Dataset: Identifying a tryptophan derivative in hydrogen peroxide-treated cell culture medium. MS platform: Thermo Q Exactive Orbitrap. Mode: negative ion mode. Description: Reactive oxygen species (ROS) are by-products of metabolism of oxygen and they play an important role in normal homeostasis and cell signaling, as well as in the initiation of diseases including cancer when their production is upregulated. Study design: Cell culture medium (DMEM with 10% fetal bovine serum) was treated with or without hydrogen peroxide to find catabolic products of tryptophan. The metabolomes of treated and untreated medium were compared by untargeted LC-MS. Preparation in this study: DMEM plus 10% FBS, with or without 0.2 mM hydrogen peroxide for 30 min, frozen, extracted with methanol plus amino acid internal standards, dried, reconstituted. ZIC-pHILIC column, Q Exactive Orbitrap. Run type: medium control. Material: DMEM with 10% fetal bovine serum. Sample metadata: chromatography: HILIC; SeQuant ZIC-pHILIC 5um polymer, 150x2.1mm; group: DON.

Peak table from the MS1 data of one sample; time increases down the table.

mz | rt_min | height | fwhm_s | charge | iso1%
156.0306 | 0.81 | 2.9e4 | 22 | - | -
205.0837 | 0.81 | 2.9e4 | 53 | - | -
271.1314 | 0.81 | 2.9e4 | 56 | - | -
293.1272 | 0.81 | 2.9e4 | 26 | - | -
247.0948 | 0.81 | 2.9e4 | 56 | - | -
145.0193 | 0.81 | 2.8e4 | 32 | - | -
291.1114 | 0.81 | 2.7e4 | 15 | - | -
118.0036 | 0.81 | 2.7e4 | 28 | - | -
224.0687 | 0.81 | 2.5e4 | 43 | - | -
248.1152 | 0.81 | 2.4e4 | 11 | - | -
145.0826 | 0.81 | 2.3e4 | 51 | - | -
172.9571 | 0.86 | 2.3e5 | 138 | - | -
173.9567 | 0.86 | 2.4e4 | 68 | - | -
98.9657 | 0.90 | 2.3e4 | 31 | - | -
198.9537 | 0.92 | 5.6e4 | 121 | - | -
105.9350 | 0.92 | 5.2e4 | 67 | - | -
336.8988 | 0.92 | 3.3e4 | 121 | - | -
94.9962 | 0.92 | 3.1e4 | 132 | - | -
107.9330 | 0.92 | 3.0e4 | 51 | - | -
107.0558 | 1.03 | 7.7e4 | 14 | - | -
178.0978 | 1.07 | 2.5e4 | 49 | - | -
168.0493 | 1.10 | 3.6e4 | 136 | - | -
183.0517 | 1.10 | 3.6e4 | 70 | - | -
146.0480 | 1.10 | 3.2e4 | 50 | - | -
207.1385 | 1.10 | 3.2e4 | 81 | - | -
68.0243 | 1.10 | 2.5e4 | 66 | - | -
296.1266 | 1.12 | 3.8e4 | 21 | - | -
284.1267 | 1.12 | 3.4e4 | 58 | - | -
280.1316 | 1.12 | 3.3e4 | 73 | - | -
192.0520 | 1.12 | 2.6e4 | 69 | - | -
67.0290 | 1.14 | 1.4e5 | 64 | - | -
150.0299 | 1.14 | 1.1e5 | 142 | - | -
167.0567 | 1.14 | 9.7e4 | 150 | - | -
168.0770 | 1.14 | 7.2e4 | 188 | - | -
207.0882 | 1.14 | 7.1e4 | 71 | - | -
179.0930 | 1.14 | 6.9e4 | 93 | - | -
238.0844 | 1.14 | 6.9e4 | 24 | - | -
282.1109 | 1.14 | 6.3e4 | 52 | - | -
99.0553 | 1.14 | 4.8e4 | 36 | - | -
241.1205 | 1.14 | 4.5e4 | 48 | - | -
258.1108 | 1.14 | 4.4e4 | 28 | - | -
203.0680 | 1.14 | 4.3e4 | 48 | - | -
204.9127 | 1.14 | 4.1e4 | 125 | - | -
202.1092 | 1.14 | 4.1e4 | 30 | - | -
226.0924 | 1.14 | 3.5e4 | 100 | - | -
96.0318 | 1.14 | 3.4e4 | 61 | - | -
107.0602 | 1.14 | 3.4e4 | 102 | - | -
294.1110 | 1.14 | 3.3e4 | 44 | - | -
149.0475 | 1.14 | 3.2e4 | 20 | - | -
205.0919 | 1.14 | 3.1e4 | 29 | - | -
273.1107 | 1.14 | 2.8e4 | 89 | - | -
244.0951 | 1.14 | 2.7e4 | 98 | - | -
263.1050 | 1.14 | 2.6e4 | 24 | - | -
292.1317 | 1.14 | 2.5e4 | 12 | - | -
93.0196 | 1.14 | 2.5e4 | 27 | - | -
272.0187 | 1.14 | 2.4e4 | 93 | - | -
192.0965 | 1.14 | 2.4e4 | 20 | - | -
155.0817 | 1.14 | 2.2e4 | 8 | - | -
276.9317 | 1.16 | 3.5e4 | 47 | - | -
108.0466 | 1.18 | 3.2e4 | 91 | - | -
77.0134 | 1.18 | 2.2e4 | 24 | - | -
206.0678 | 1.20 | 5.7e4 | 71 | - | -
226.1095 | 1.20 | 4.6e4 | 139 | - | -
259.0949 | 1.20 | 3.6e4 | 66 | - | -
211.0813 | 1.20 | 2.8e4 | 29 | - | -
291.1113 | 1.20 | 2.8e4 | 17 | - | -
204.0521 | 1.20 | 2.6e4 | 29 | - | -
293.1762 | 1.20 | 2.5e4 | 57 | - | -
281.1156 | 1.20 | 2.3e4 | 21 | - | -
107.0551 | 1.23 | 1.2e5 | 20 | - | -
156.9422 | 1.23 | 3.9e4 | 108 | - | -
83.0376 | 1.23 | 3.2e4 | 69 | - | -
219.0996 | 1.23 | 2.8e4 | 22 | - | -
125.0458 | 1.23 | 2.6e4 | 65 | - | -
254.1046 | 1.23 | 2.5e4 | 24 | - | -
279.1113 | 1.27 | 3.5e4 | 56 | - | -
217.1091 | 1.27 | 3.4e4 | 70 | - | -
166.0806 | 1.27 | 2.9e4 | 50 | - | -
248.1151 | 1.27 | 2.8e4 | 29 | - | -
124.0393 | 1.27 | 2.6e4 | 45 | - | -
186.0857 | 1.27 | 2.4e4 | 7 | - | -
253.1036 | 1.27 | 2.4e4 | 16 | - | -
106.0995 | 1.29 | 4.9e4 | 18 | - | -
265.1208 | 1.34 | 2.2e4 | 49 | - | -
96.9837 | 1.36 | 2.3e4 | 22 | - | -
107.0155 | 1.38 | 8.9e4 | 16 | - | -
94.9631 | 1.38 | 2.7e4 | 19 | - | -
186.0858 | 1.43 | 2.4e4 | 39 | - | -
116.9585 | 1.45 | 4.1e4 | 134 | - | -
166.9565 | 1.49 | 7.2e4 | 138 | - | -
160.9485 | 1.66 | 2.5e4 | 77 | - | -
131.0702 | 1.68 | 2.3e4 | 50 | - | -
173.9567 | 1.72 | 3.1e4 | 46 | - | -
89.0134 | 1.75 | 8.8e4 | 141 | - | -
281.1157 | 1.75 | 2.7e4 | 61 | - | -
271.1314 | 1.77 | 2.4e4 | 28 | - | -
219.0995 | 1.77 | 2.3e4 | 20 | - | -
211.0813 | 1.77 | 2.3e4 | 52 | - | -
107.0155 | 1.80 | 8.8e4 | 19 | - | -
107.0558 | 1.80 | 8.0e4 | 14 | - | -
151.0697 | 1.80 | 6.7e4 | 188 | - | -
154.9464 | 1.80 | 4.9e4 | 125 | - | -
154.9415 | 1.80 | 2.9e4 | 64 | - | -
140.9646 | 1.80 | 2.4e4 | 112 | - | -
201.0969 | 1.80 | 2.3e4 | 34 | - | -
280.0953 | 1.80 | 2.2e4 | 41 | - | -
107.0149 | 1.82 | 1.2e5 | 43 | - | -
147.0681 | 1.82 | 2.9e4 | 12 | - | -
163.0982 | 1.82 | 2.2e4 | 9 | - | -
239.1399 | 1.86 | 2.3e4 | 35 | - | -
209.0576 | 1.90 | 2.8e4 | 51 | - | -
358.8808 | 1.90 | 2.5e4 | 14 | - | -
175.0810 | 1.90 | 2.4e4 | 19 | - | -
98.9657 | 1.90 | 2.4e4 | 18 | - | -
144.0193 | 1.97 | 2.8e4 | 58 | - | -
83.0377 | 2.01 | 3.0e4 | 25 | - | -
109.0599 | 2.01 | 2.4e4 | 41 | - | -
188.9386 | 2.04 | 8.8e4 | 137 | - | -
153.0296 | 2.04 | 2.2e4 | 31 | - | -
105.9806 | 2.08 | 3.1e4 | 22 | - | -
144.0431 | 2.10 | 3.6e4 | 142 | - | -
206.0463 | 2.12 | 5.5e4 | 132 | - | -
122.0237 | 2.12 | 2.4e4 | 41 | - | -
265.1208 | 2.12 | 2.3e4 | 36 | - | -
83.0377 | 2.17 | 3.5e4 | 15 | - | -
109.0602 | 2.17 | 3.2e4 | 24 | - | -
294.1111 | 2.17 | 2.7e4 | 55 | - | -
293.1271 | 2.17 | 2.6e4 | 30 | - | -
100.0030 | 2.17 | 2.3e4 | 32 | - | -
210.0780 | 2.19 | 2.4e5 | 144 | - | -
185.0826 | 2.19 | 2.3e5 | 144 | - | -
117.0196 | 2.19 | 2.2e5 | 106 | - | -
119.0604 | 2.19 | 2.2e5 | 137 | - | -
214.0730 | 2.19 | 2.1e5 | 143 | 1 | 12
135.0553 | 2.19 | 2.0e5 | 62 | - | -
203.0932 | 2.19 | 2.0e5 | 144 | - | -
228.0887 | 2.19 | 1.9e5 | 68 | - | -
201.0888 | 2.19 | 1.6e5 | 60 | - | -
174.0665 | 2.19 | 1.6e5 | 72 | - | -
196.0622 | 2.19 | 1.5e5 | 70 | - | -
230.1044 | 2.19 | 1.4e5 | 72 | - | -
239.1048 | 2.19 | 1.4e5 | 70 | - | -
176.0570 | 2.19 | 1.3e5 | 54 | - | -
142.0401 | 2.19 | 1.3e5 | 51 | - | -
189.0887 | 2.19 | 1.2e5 | 143 | - | -
107.0153 | 2.19 | 1.2e5 | 15 | - | -
255.0999 | 2.19 | 1.1e5 | 129 | - | -
143.0353 | 2.19 | 1.1e5 | 91 | - | -
164.0650 | 2.19 | 1.0e5 | 143 | - | -
172.0701 | 2.19 | 9.3e4 | 147 | - | -
149.0823 | 2.19 | 8.9e4 | 150 | - | -
199.0620 | 2.19 | 8.8e4 | 29 | - | -
217.0838 | 2.19 | 8.6e4 | 143 | - | -
179.0568 | 2.19 | 8.3e4 | 68 | - | -
242.1045 | 2.19 | 8.3e4 | 68 | - | -
115.0291 | 2.19 | 7.9e4 | 28 | - | -
125.0710 | 2.19 | 7.3e4 | 187 | - | -
95.0604 | 2.19 | 7.0e4 | 185 | - | -
215.0682 | 2.19 | 6.9e4 | 39 | - | -
226.0731 | 2.19 | 6.8e4 | 27 | - | -
176.0934 | 2.19 | 6.6e4 | 142 | - | -
187.0983 | 2.19 | 6.6e4 | 141 | - | -
245.1154 | 2.19 | 6.3e4 | 30 | - | -
269.1157 | 2.19 | 6.1e4 | 82 | - | -
219.0883 | 2.19 | 6.0e4 | 26 | - | -
160.0871 | 2.19 | 5.2e4 | 23 | - | -
176.0651 | 2.19 | 5.0e4 | 138 | - | -
212.0573 | 2.19 | 5.0e4 | 16 | - | -
178.0807 | 2.19 | 5.0e4 | 68 | - | -
170.0716 | 2.19 | 4.9e4 | 31 | - | -
148.0870 | 2.19 | 4.8e4 | 31 | - | -
246.0994 | 2.19 | 4.7e4 | 48 | - | -
195.0670 | 2.19 | 4.7e4 | 37 | - | -
173.0654 | 2.19 | 4.6e4 | 35 | - | -
249.0892 | 2.19 | 4.5e4 | 28 | - | -
234.0994 | 2.19 | 4.4e4 | 68 | - | -
181.0512 | 2.19 | 3.8e4 | 37 | - | -
119.0478 | 2.19 | 3.7e4 | 61 | - | -
280.0954 | 2.19 | 3.3e4 | 26 | - | -
201.0969 | 2.19 | 3.1e4 | 35 | - | -
263.1051 | 2.19 | 2.9e4 | 45 | - | -
291.1114 | 2.19 | 2.9e4 | 26 | - | -
276.1003 | 2.19 | 2.9e4 | 67 | - | -
232.1200 | 2.19 | 2.8e4 | 60 | - | -
254.1046 | 2.19 | 2.8e4 | 65 | - | -
206.1042 | 2.19 | 2.8e4 | 86 | - | -
103.0291 | 2.19 | 2.8e4 | 109 | - | -
258.0997 | 2.19 | 2.8e4 | 54 | - | -
178.0978 | 2.19 | 2.7e4 | 61 | - | -
235.0735 | 2.19 | 2.6e4 | 66 | - | -
188.0651 | 2.19 | 2.5e4 | 67 | - | -
292.1318 | 2.19 | 2.5e4 | 22 | - | -
93.0196 | 2.19 | 2.4e4 | 36 | - | -
205.0838 | 2.19 | 2.4e4 | 60 | - | -
219.0995 | 2.19 | 2.4e4 | 28 | - | -
112.0141 | 2.19 | 2.3e4 | 24 | - | -
256.1203 | 2.19 | 2.3e4 | 22 | - | -
145.0192 | 2.19 | 2.3e4 | 97 | - | -
265.0956 | 2.19 | 2.3e4 | 14 | - | -
108.0273 | 2.19 | 2.3e4 | 15 | - | -
